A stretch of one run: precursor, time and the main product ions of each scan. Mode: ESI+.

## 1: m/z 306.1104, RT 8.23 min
149.196 , 8
212.051 , 35
212.060 , 87
212.070 , 100
212.079 , 53
212.088 , 23
212.097 , 13

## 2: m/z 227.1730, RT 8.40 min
118.946 , 38
125.063 , 82
127.977 , 100

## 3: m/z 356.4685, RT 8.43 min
96.087 , 52
96.093 , 43
102.060 , 100
118.081 , 56
130.062 , 41
145.005 , 47
171.101 , 57
193.039 , 52
205.144 , 58
216.991 , 71
218.997 , 52
261.041 , 93
263.159 , 54
299.168 , 70

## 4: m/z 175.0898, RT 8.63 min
107.528 , 50
155.720 , 100

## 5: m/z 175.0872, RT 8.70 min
124.992 , 100

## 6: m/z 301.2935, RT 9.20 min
120.050 , 100
184.100 , 75
211.072 , 97
270.212 , 61

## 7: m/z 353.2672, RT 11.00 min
100.959 , 65
100.966 , 77
100.972 , 49
103.083 , 100
168.981 , 69
172.016 , 44
181.036 , 74
193.957 , 56
207.059 , 86
222.072 , 53
223.048 , 48
255.986 , 61
256.017 , 72
282.287 , 72

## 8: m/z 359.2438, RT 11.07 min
105.072 , 87
154.060 , 52
157.070 , 50
168.049 , 93
170.993 , 52
173.076 , 77
186.148 , 57
215.133 , 87
219.138 , 65
254.282 , 57
301.182 , 80
304.188 , 55
319.314 , 100
325.106 , 49

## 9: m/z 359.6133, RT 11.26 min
109.107 , 74
121.096 , 81
172.074 , 91
175.112 , 83
223.105 , 56
230.036 , 63
236.076 , 56
242.996 , 50
247.232 , 66
316.178 , 73
332.140 , 90
355.274 , 78
356.341 , 63
357.348 , 100

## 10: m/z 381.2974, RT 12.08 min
95.081 , 73
95.087 , 75
97.110 , 58
97.117 , 62
112.019 , 93
121.089 , 84
130.040 , 89
148.034 , 70
210.095 , 67
224.036 , 81
295.260 , 77
325.220 , 95
338.362 , 100
359.260 , 53

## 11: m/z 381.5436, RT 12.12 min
189.875 , 18
189.927 , 18
198.173 , 33
214.063 , 100
268.336 , 18
313.249 , 24

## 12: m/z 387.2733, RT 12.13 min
121.096 , 100
149.025 , 37
168.000 , 98
171.043 , 75
204.263 , 52
208.992 , 68
222.063 , 20
235.286 , 17
242.956 , 67
383.329 , 72

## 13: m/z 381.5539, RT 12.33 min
116.054 , 78
170.097 , 72
182.012 , 28
217.187 , 48
263.221 , 100
360.404 , 13

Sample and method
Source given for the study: Fungi
Acquired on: micrOTOF
Preparation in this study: Crude extracts of fungal pure cultures analysed by UPLC-HR-ESI-MS/MS on a micrOTOF instrument.
Sample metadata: material: crude extract of pure culture; setting: root endosphere of plants, Europe; method: UPLC-HR-ESI-MS/MS micrOTOF
Project: Metabolomics-based chemotaxonomy of root endophytic fungi - UPLC-HR-ESI-MS/MS dataset
MassIVE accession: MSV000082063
